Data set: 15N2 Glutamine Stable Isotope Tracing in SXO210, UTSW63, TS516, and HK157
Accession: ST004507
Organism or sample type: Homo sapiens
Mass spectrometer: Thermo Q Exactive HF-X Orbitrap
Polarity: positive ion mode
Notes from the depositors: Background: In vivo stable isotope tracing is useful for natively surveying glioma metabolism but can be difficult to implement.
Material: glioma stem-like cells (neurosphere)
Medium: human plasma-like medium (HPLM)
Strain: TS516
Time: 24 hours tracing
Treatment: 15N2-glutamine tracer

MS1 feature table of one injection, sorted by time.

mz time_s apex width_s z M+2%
97.076 115 9.2e4 37 - -
384.273 115 6.1e4 25 - -
295.102 115 5.5e4 28 - -
343.266 115 5.2e4 20 - -
209.153 115 5.1e4 9 - -
772.522 115 4.6e4 10 - -
354.284 115 4.0e4 13 - -
181.158 115 3.5e4 6 - -
313.273 115 2.5e4 13 - -
381.250 116 1.9e5 17 - -
304.398 116 1.1e5 7 - -
416.335 116 8.2e4 29 - -
256.263 116 7.7e4 14 - -
132.076 116 7.5e4 24 - -
430.087 116 7.3e4 17 - -
73.039 116 5.9e4 29 - -
163.148 116 5.8e4 9 - -
744.491 116 4.7e4 17 - -
298.200 116 4.6e4 8 - -
131.118 116 3.9e4 10 - -
440.335 116 3.2e4 13 - -
113.059 116 3.2e4 10 - -
142.122 116 3.0e4 9 - -
116.107 116 2.7e4 7 - -
365.276 118 1.6e5 20 1 -
214.035 118 7.6e4 8 - -
244.226 118 6.2e4 22 - -
224.073 118 5.6e4 7 - -
270.102 118 3.7e4 13 - -
342.263 119 1.9e5 30 - -
304.288 119 1.2e5 12 - -
454.291 119 1.2e5 29 - -
312.325 119 1.0e5 37 - -
202.107 119 8.5e4 14 - -
170.117 119 7.8e4 13 - -
330.336 119 6.7e4 9 - -
194.117 119 5.1e4 18 - -
147.076 119 4.8e4 19 - -
75.056 119 4.2e4 9 - -
385.089 119 3.9e4 7 - -
797.527 119 3.7e4 8 - -
328.247 120 9.7e4 24 - -
304.202 120 9.5e4 12 - -
103.086 120 6.3e4 46 - -
318.299 120 5.0e4 15 - -
204.051 120 3.1e4 9 - -
131.081 121 3.1e5 21 - -
208.117 121 7.0e4 28 - -
128.070 121 5.4e4 22 - -
189.073 121 4.9e4 22 - -
388.304 121 4.6e4 27 - -
304.271 121 4.5e4 14 - -
75.043 121 4.1e4 7 - -
76.039 121 3.8e4 7 - -
190.106 121 3.4e4 9 - -
315.263 122 3.6e5 16 - -
212.200 122 2.7e5 15 1 -
212.164 122 1.8e5 6 - -
214.090 122 1.1e5 51 - -
230.174 122 7.9e4 7 - -
118.065 122 5.3e4 17 - -
135.101 122 4.2e4 28 - -
276.268 122 3.9e4 24 - -
314.340 123 2.0e5 35 1 -
124.086 123 1.7e5 6 - -
228.120 123 1.4e5 8 - -
247.114 123 4.5e4 5 - -
824.554 123 3.4e4 39 - -
752.517 123 2.9e4 10 - -
127.061 125 1.3e5 5 - -
386.289 125 9.7e4 17 - -
125.071 125 7.9e4 9 - -
97.065 125 4.2e4 20 - -
242.283 125 3.9e4 20 - -
402.356 125 3.9e4 9 - -
353.219 125 3.8e4 10 - -
214.252 126 1.0e5 42 - -
172.152 126 7.2e4 23 - -
304.199 126 6.5e4 6 - -
316.266 126 6.0e4 16 - -
813.543 126 5.2e4 12 - -
116.143 126 3.3e4 13 - -
262.110 126 3.3e4 35 - -
237.115 126 3.2e4 20 - -
756.586 126 3.1e4 13 - -
285.289 126 2.6e4 12 - -
119.060 127 2.1e5 7 - -
113.071 127 1.5e5 7 - -
96.044 127 1.0e5 15 - -
316.247 127 9.2e4 17 - -
763.591 127 3.7e4 6 - -
102.055 127 3.5e4 60 - -
277.190 127 3.4e4 16 - -
289.947 127 2.4e4 19 - -
224.852 128 1.3e5 19 - -
97.039 128 1.2e5 9 - -
526.312 128 8.3e4 20 - -
119.089 128 6.2e4 17 - -
158.081 128 5.2e4 12 - -
178.985 128 4.1e4 14 - -
810.523 128 3.6e4 14 - -
767.537 128 3.3e4 6 - -
139.987 129 6.0e4 110 - -
93.021 129 4.9e4 16 - -
165.990 129 3.6e4 36 - -
373.097 129 3.1e4 12 - -
288.216 130 6.0e4 30 - -
184.169 130 5.6e4 10 - -
252.048 130 4.2e4 9 - -
355.069 130 3.7e4 41 - -
279.090 131 5.1e4 23 - -
128.107 131 4.3e4 12 - -
796.522 131 3.3e4 26 - -
130.050 133 6.1e4 44 - -
182.190 133 4.3e4 22 - -
113.059 133 3.8e4 5 - -
285.093 133 3.3e4 17 - -
224.908 134 4.5e4 39 - -
755.537 134 4.1e4 14 - -
115.050 134 3.9e4 9 - -
148.060 134 3.7e4 12 - -
705.578 134 3.5e4 26 - -
485.288 134 3.0e4 27 - -
809.585 134 2.7e4 9 - -
193.001 135 1.6e5 159 - -
304.289 135 7.5e4 26 - -
104.992 135 6.6e4 16 - -
304.398 135 5.4e4 23 - -
109.101 135 3.9e4 19 - -
114.055 135 3.0e4 17 - -
192.138 135 2.8e4 5 - -
790.620 135 2.1e4 7 - -
194.117 136 4.1e4 16 - -
320.294 136 3.5e4 17 - -
169.001 136 2.6e4 19 - -
365.206 136 2.3e4 19 - -
287.232 137 5.9e4 15 - -
663.451 137 4.0e4 14 - -
270.102 137 4.0e4 13 - -
146.081 137 3.3e4 9 - -
216.941 137 3.0e4 23 - -
171.132 137 2.8e4 28 - -
254.222 137 2.5e4 6 - -
193.133 137 2.2e4 9 - -
76.058 138 5.4e4 63 - -
349.182 138 5.0e4 6 - -
812.613 138 4.9e4 16 - -
232.060 138 3.9e4 19 - -
227.211 138 3.1e4 8 - -
674.509 138 2.5e4 14 - -
83.046 138 2.4e4 74 - -
209.012 140 1.1e5 111 - -
230.957 140 6.0e4 98 - -
368.063 140 3.5e4 33 - -
716.556 140 2.6e4 40 - -
218.153 140 2.3e4 12 - -
395.178 141 9.0e4 60 - -
124.039 141 3.1e4 14 - -
314.145 141 2.8e4 20 - -
159.112 141 2.6e4 35 - -
207.159 141 2.6e4 14 - -
468.306 141 2.6e4 9 - -
100.039 141 2.5e4 17 - -
237.195 141 2.5e4 22 - -
172.096 142 4.2e4 35 - -
236.017 142 3.4e4 49 - -
251.991 142 3.1e4 27 - -
239.148 142 3.0e4 8 - -
717.523 142 2.7e4 18 - -
158.117 142 2.3e4 15 - -
720.587 143 3.6e4 23 - -
301.292 143 2.8e4 17 - -
214.983 144 7.9e4 56 - -
768.587 144 3.7e4 8 - -
767.538 144 2.9e4 70 - -
266.172 144 2.5e4 6 - -
97.065 144 2.4e4 27 - -
98.071 144 2.1e4 11 - -
213.123 145 3.3e4 29 - -
200.968 145 2.5e4 80 - -
85.039 145 2.4e4 13 - -
425.344 145 2.3e4 9 - -
237.115 145 2.3e4 56 - -
387.136 145 2.2e4 21 - -
209.153 145 2.2e4 6 - -
172.133 145 2.1e4 18 - -
151.096 147 3.8e4 21 - -
304.286 147 3.1e4 28 - -
211.136 147 2.5e4 44 - -
76.075 147 2.4e4 14 - -
304.291 148 3.6e4 12 - -
740.519 148 3.1e4 21 - -
112.075 148 2.4e4 29 - -
192.138 148 2.4e4 18 - -
838.557 148 2.3e4 21 - -
212.152 148 2.3e4 22 - -
158.173 149 2.9e4 15 - -
348.325 149 2.4e4 12 - -
290.999 149 2.3e4 26 - -
76.039 150 4.3e4 33 - -
